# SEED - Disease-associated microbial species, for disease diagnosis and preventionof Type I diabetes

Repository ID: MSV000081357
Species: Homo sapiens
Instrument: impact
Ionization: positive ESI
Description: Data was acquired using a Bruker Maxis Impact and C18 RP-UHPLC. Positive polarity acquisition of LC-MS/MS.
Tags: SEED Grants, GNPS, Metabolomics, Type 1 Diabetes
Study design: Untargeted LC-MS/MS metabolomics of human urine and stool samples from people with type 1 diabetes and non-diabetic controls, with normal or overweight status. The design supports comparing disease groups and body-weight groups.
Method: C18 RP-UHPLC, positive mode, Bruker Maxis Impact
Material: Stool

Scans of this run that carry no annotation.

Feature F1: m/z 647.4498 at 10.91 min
20-100% | 647.4478	337.1123
5-20% | 629.1060	628.7730	338.1165	447.2994
0-5% | 505.3439	629.4396	389.2616	563.3857	409.2758	467.3165	438.3017	380.2559	621.4273	525.3558	496.3344

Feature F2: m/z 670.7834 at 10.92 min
20-100% | 648.4550	648.1190	648.7888	649.1227
5-20% | 649.4551	647.7847	647.4494
0-5% | 226.9561	265.9700	129.9890	649.7852	648.6428	158.9695	668.1318	628.7798	629.1063	648.9252	647.9692

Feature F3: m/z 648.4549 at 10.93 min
20-100% | 648.4550
5-20% | 337.1117
0-5% | 628.7753	629.1064	338.1141	447.3013

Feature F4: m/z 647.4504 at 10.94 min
20-100% | 647.4490	337.1118
5-20% | 338.1160	628.7728	447.3026	621.4258	389.2558
0-5% | 438.2978	563.3854	629.1078	496.3423	467.3164	505.3408	409.2766	554.3805	380.2543	525.3557	409.7765

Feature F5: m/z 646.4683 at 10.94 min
20-100% | 337.1112	447.3020	621.4290	389.2579	438.2970	409.2746
5-20% | 380.2540	563.3887	496.3389	505.3478	525.3636	467.8219	467.3208	313.2033	117.0932	448.3057	226.9563

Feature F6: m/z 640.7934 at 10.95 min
20-100% | 638.4389	638.1034	638.7715	639.1102	467.3172	447.3000
5-20% | 409.2805	438.2984	389.2578	380.2525	496.3409	467.8188	117.0941	438.8052	505.3456	380.7568	496.8409	525.8629

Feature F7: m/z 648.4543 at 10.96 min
20-100% | 648.4543
0-5% | 337.1107

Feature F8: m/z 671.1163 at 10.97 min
20-100% | 648.4547	648.1199	648.7889	649.1230
5-20% | 649.4579
0-5% | 647.7865	647.4485	649.7932	265.9703	226.9565	650.1269	158.9683	667.4658

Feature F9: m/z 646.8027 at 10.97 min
20-100% | 337.1102	389.2570	447.3014	621.4306
5-20% | 409.2765	438.2961	505.3452	563.3833	380.2518	496.3417	467.3182	438.7974	525.3604	338.1145	467.8127

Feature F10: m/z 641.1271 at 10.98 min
20-100% | 638.4389	638.1024	638.7746	409.2728	438.2964	389.2558	447.3019	380.2561	467.3152	496.3346	351.2306	409.7773	505.3402	525.3626
5-20% | 467.8211	438.7981	117.0916	639.1071

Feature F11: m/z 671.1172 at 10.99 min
20-100% | 648.4549	648.1202	648.7884	649.1222
5-20% | 649.4584
0-5% | 647.4503	649.7931	647.7789	226.9562	667.4622	265.9687	648.3298	667.8047

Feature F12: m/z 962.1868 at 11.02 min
20-100% | 960.6829	962.1880
0-5% | 960.1861	959.6746

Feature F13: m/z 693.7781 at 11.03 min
20-100% | 648.4550	648.1219	648.7882	691.8096	691.4736	692.1420	649.1235	226.9559
5-20% | 216.9245	649.4552	158.9669	218.9230	667.7932	691.1398	352.9054
0-5% | 648.0299	668.1392	667.4728

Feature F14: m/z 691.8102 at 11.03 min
20-100% | 648.1200	648.4545	648.7859	691.8059	226.9549	649.1241
5-20% | 216.9279	667.7996	667.4689	158.9686	649.4511	352.9020
0-5% | 666.7977	667.1320	668.1333	648.3350	90.9783	217.0889

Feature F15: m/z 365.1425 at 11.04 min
20-100% | 365.1415	90.9781	158.9669
5-20% | 226.9561	243.1025
0-5% | 161.0204	105.0335

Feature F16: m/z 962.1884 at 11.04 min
20-100% | 960.6826	962.1888

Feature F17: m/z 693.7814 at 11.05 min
20-100% | 648.1192	648.4529	691.8087	648.7878	691.4734	692.1439	649.1212
5-20% | 226.9566	216.9273	667.8006	667.4680	649.4601	691.1334	668.1318	218.9233	158.9673
0-5% | 649.7984	690.7944

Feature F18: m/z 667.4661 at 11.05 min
20-100% | 648.1192	648.4544	648.7891	649.1240
5-20% | 667.4675	649.4574
0-5% | 311.2994	226.9562	664.4739	648.6552	158.9662	647.7880	649.7875

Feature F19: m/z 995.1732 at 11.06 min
20-100% | 961.1866	960.6832	961.6874	962.1854
5-20% | 962.6932	226.9527
0-5% | 337.1068	961.5306	362.9322	960.4894	991.2064	963.1891	583.8790	961.3604	963.0792	961.4148	158.9661	991.7093

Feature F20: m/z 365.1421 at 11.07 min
20-100% | 365.1420	90.9778	158.9670	226.9569
0-5% | 243.1015

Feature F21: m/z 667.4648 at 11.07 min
20-100% | 648.1176	648.4532	648.7874	667.4650
5-20% | 649.1202
0-5% | 649.4578	226.9570	311.2986	664.4774	158.9662	665.5804	649.7883	648.3181

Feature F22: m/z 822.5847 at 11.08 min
20-100% | 822.5831
5-20% | 226.9553
0-5% | 786.0596	785.5709	802.5500	158.9679	802.3108	820.2263	803.0515	216.9277	820.8031	648.4537	496.3396	648.7789	764.5587	802.0347	819.5666	819.2250

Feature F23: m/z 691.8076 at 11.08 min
20-100% | 648.4529	648.1168	691.8070	648.7868	667.4641	667.7983	649.1211	226.9547
5-20% | 667.1279	668.1392	216.9265	666.7891	158.9671	649.4585	90.9776	218.9230
0-5% | 668.4736	668.7917

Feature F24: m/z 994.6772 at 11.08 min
20-100% | 961.1824	960.6816	961.6857	962.1883
5-20% | 226.9544	962.6827	990.7047	960.5863
0-5% | 991.2105	337.1105	447.9092	158.9675	991.7192	961.5557	90.9787	963.1708	430.9194	265.9742

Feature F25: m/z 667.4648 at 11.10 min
20-100% | 648.1185	648.4535	667.4664	648.7870	649.1215
5-20% | 649.4591
0-5% | 226.9552	158.9676	664.4821	311.2965	648.0154	649.7917	648.2264	665.4713	665.5846

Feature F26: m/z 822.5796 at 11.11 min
20-100% | 822.5822
5-20% | 226.9558
0-5% | 216.9278	820.6199	802.7984	265.9671	764.5379	819.5718	764.8809	791.5368	802.3124	438.2938	786.0631	648.1110	785.5562	412.8653	467.3149	158.9682

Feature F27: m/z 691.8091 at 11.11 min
20-100% | 667.4666	667.7993	648.4522	648.1199	668.1346	691.8079	648.7894	226.9554	667.1326	666.7956
5-20% | 668.4704	216.9266	649.1254	158.9670	649.4605
0-5% | 352.9032	667.3701	265.9698

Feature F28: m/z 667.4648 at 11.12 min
20-100% | 667.4661	648.1183	648.4523	648.7878
5-20% | 649.1220
0-5% | 649.4584	226.9552	311.2995	158.9669	664.4728	648.7077	409.2688	90.9784	665.5760	438.2989	647.9334	648.5490	312.2986

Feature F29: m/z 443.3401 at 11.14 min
20-100% | 443.3415
0-5% | 179.0708	440.5190	129.9880	441.3255	389.1756	315.0996	259.0374

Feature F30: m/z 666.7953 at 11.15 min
20-100% | 666.7949	648.4530	648.1179	648.7878
5-20% | 663.4729	649.1225	226.9549	664.4754
0-5% | 158.9656	389.2575	311.2987	496.3392	438.2979	505.3396	409.2744	563.3880	331.2140	265.9659

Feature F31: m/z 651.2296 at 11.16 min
20-100% | 648.4528	648.1183	648.7872	649.1210
5-20% | 649.4569	337.1104
0-5% | 338.1141

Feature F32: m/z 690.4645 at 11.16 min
20-100% | 667.8001	667.4659	668.1353	668.4699	667.1271
5-20% | 666.7951	668.8074	226.9561	648.4518	648.1171	216.9255
0-5% | 648.7841	158.9691	649.1226	669.1388	668.3989	667.3254	265.9664

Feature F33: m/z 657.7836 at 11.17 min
20-100% | 657.7878
5-20% | 525.3590	447.2998	505.3397	389.2557	409.2747	438.2923	467.3152	563.3878	380.2495	496.3353	158.9671	621.4315	554.3862	226.9551	437.2862	117.0928
0-5% | 409.7748

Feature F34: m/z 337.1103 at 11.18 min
20-100% | 337.1100
5-20% | 335.1891
0-5% | 135.0030	335.2314

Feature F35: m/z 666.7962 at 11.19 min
20-100% | 666.7938	648.1187	648.4558
5-20% | 648.7880	663.4760	226.9552	447.2998	664.4772
0-5% | 496.3395	409.2711	563.3848	467.3102	389.2574	438.2927	380.2525	505.3420	649.1181	621.4272

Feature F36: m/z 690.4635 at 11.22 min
20-100% | 667.7997	667.4656	668.1345	668.4679
5-20% | 668.8042	666.7916	667.1292
0-5% | 226.9549	669.1354	216.9271	158.9640	667.3248	668.0142	667.5749

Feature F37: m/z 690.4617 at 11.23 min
20-100% | 667.7993	667.4651	668.1334	668.4689
5-20% | 668.8018
0-5% | 666.7930	667.1243	669.1358	226.9555	216.9258	669.4758	687.1436	667.5496	668.3401

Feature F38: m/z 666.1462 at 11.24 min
20-100% | 663.4717	409.2744	621.4238	438.2938	226.9561	389.2583	447.3019	648.4503	505.3433	467.3145	664.4720	563.3836	648.1165	662.9498	380.2541	351.2289	496.3392	648.7816

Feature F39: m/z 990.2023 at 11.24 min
20-100% | 990.2024
0-5% | 988.6939	226.9547	430.9222	621.4221	158.9662	186.1287	265.9667	960.6769	737.5037	679.4673	961.6956

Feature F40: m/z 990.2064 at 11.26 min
20-100% | 990.2026
0-5% | 226.9557	988.6943	679.4658	389.2540	960.6820	795.5394	621.4268	987.6967	505.3392	430.9168	379.9194	362.9308

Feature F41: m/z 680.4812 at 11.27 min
20-100% | 365.1410	337.1095	366.1444
5-20% | 505.3402	447.2996	621.4251	389.2570	563.3808	438.2959	467.3140	409.2731	331.2158	380.2509	338.1137
0-5% | 622.4275	117.0923	175.1357	226.9552

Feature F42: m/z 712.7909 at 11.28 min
20-100% | 667.4641	667.7994	668.1319	711.1558	668.4669	710.8189
5-20% | 668.8002	710.4816	710.7474	710.9918	710.1491	226.9562
0-5% | 686.8117	711.2310	686.4785	667.6907	669.1356	667.1232

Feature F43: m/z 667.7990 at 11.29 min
20-100% | 667.7986	667.4641	668.1330
0-5% | 667.1276	666.7912

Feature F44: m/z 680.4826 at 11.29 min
20-100% | 365.1412	337.1103	366.1449
5-20% | 447.2990	505.3424	621.4239	563.3826	338.1123	389.2557	226.9551	680.4731	409.2701	438.2933	467.3134	622.4286	380.2543	117.0929	677.4596

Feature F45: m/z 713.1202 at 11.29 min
20-100% | 667.4648	667.7977	668.1323	711.1515	668.4691	710.8208	711.4873
5-20% | 668.8003	226.9565	710.7419	710.4858	710.9934	686.8113	669.1400
0-5% | 710.1451	687.1479	687.4822	711.3000

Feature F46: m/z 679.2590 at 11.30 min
20-100% | 365.1410	337.1083	447.2983
5-20% | 366.1448	621.4296	389.2584	505.3412	677.4617	563.3856	677.1284	338.1133	409.2710	467.3151	438.2945	313.2033	117.0931	676.7934	496.3340

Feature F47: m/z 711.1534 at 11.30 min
20-100% | 667.4639	667.7987	668.1349	711.1574	668.4684
5-20% | 708.4944	366.1444	365.1401	707.5025	668.8051	686.4816	686.8112	686.1422
0-5% | 226.9534	687.1504	687.4819	709.5052	158.9662

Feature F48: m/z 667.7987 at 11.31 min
20-100% | 667.7983	667.4638	668.1328
0-5% | 667.1272	666.7908	667.6534

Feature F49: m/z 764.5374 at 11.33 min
20-100% | 764.5359	226.9551
5-20% | 216.9248	667.4676	158.9654
0-5% | 668.1319	218.9229	667.8122	761.5269	90.9793	101.0719	352.9032	362.9349	668.4717	354.8989	227.9600	762.5218	744.2479

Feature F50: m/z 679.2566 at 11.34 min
20-100% | 365.1416	337.1087	677.1310	677.4627	447.2985	366.1463	676.7966
5-20% | 621.4250	389.2568	563.3859	505.3430	380.2556	467.3159	496.3347	438.2912	338.1137	117.0926	226.9530

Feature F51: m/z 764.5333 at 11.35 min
20-100% | 764.5372	226.9555
5-20% | 158.9661	216.9271	218.9231	668.4678	744.0087	667.4670
0-5% | 667.7904	101.0724	90.9774	352.9042	732.4914	265.9655	354.9084	744.2483	227.9577	747.5338

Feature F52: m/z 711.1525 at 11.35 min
20-100% | 667.4659	667.7990	668.1313	711.1532	668.4675	687.1452
5-20% | 686.8113	686.4760	687.4800	668.8076	365.1419	686.1365	707.5038	226.9540	708.5059	366.1437
0-5% | 687.8044	709.5110

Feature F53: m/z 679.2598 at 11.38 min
20-100% | 365.1414	677.1305	676.7960	677.4631	337.1084	447.3002	366.1458
5-20% | 621.4247	389.2540	563.3826	505.3390	409.2709	496.3356	313.2027	438.2939	380.2505	338.1141	117.0921

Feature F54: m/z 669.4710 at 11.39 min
20-100% | 667.7985	667.4639

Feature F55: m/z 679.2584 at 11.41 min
20-100% | 365.1418	677.1301	676.7963	337.1093	677.4621	366.1455
5-20% | 447.2968	338.1129	389.2561	563.3812	621.4244	505.3419	438.2938	467.3168	117.0924	380.2545	496.3373	409.2749

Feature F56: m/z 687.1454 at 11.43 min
20-100% | 687.1468	667.4648	667.7994	668.1334
5-20% | 668.4677	685.4448	668.7999
0-5% | 226.9540	669.1417	667.3458	668.0240	438.2926	667.6792	667.6136	447.3027	684.4183

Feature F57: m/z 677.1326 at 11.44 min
20-100% | 365.1416	337.1096	677.1314
5-20% | 366.1436	226.9551	265.9682	158.9671	389.2560	467.3144	447.2996	621.4244	338.1106	505.3401	563.3839	409.2711	129.9900	496.3340
0-5% | 661.4642

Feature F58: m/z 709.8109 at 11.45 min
20-100% | 687.1469	686.8130	687.4808	687.8164	365.1414	667.4653	667.7992	686.1370
5-20% | 686.4730	707.4987	668.1334	688.1433	366.1440	668.4631	226.9542
0-5% | 687.3892	668.7982	687.0511

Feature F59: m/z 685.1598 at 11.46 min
20-100% | 667.4648	667.7990	668.1324
5-20% | 226.9557	683.4444
0-5% | 447.3008	467.3188	667.3722	679.4631	389.2553	505.3475	351.2259	681.4731	380.2554	438.2959	467.8224	313.2065	621.4208

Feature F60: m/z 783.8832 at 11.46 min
20-100% | 783.8837
5-20% | 226.9542	780.5377	780.2796	780.7827
0-5% | 781.0286	769.2784	764.1976	764.5368	781.5376	158.9689	780.2169	769.5293	667.8005	764.8773	667.4621	782.3029	129.9896
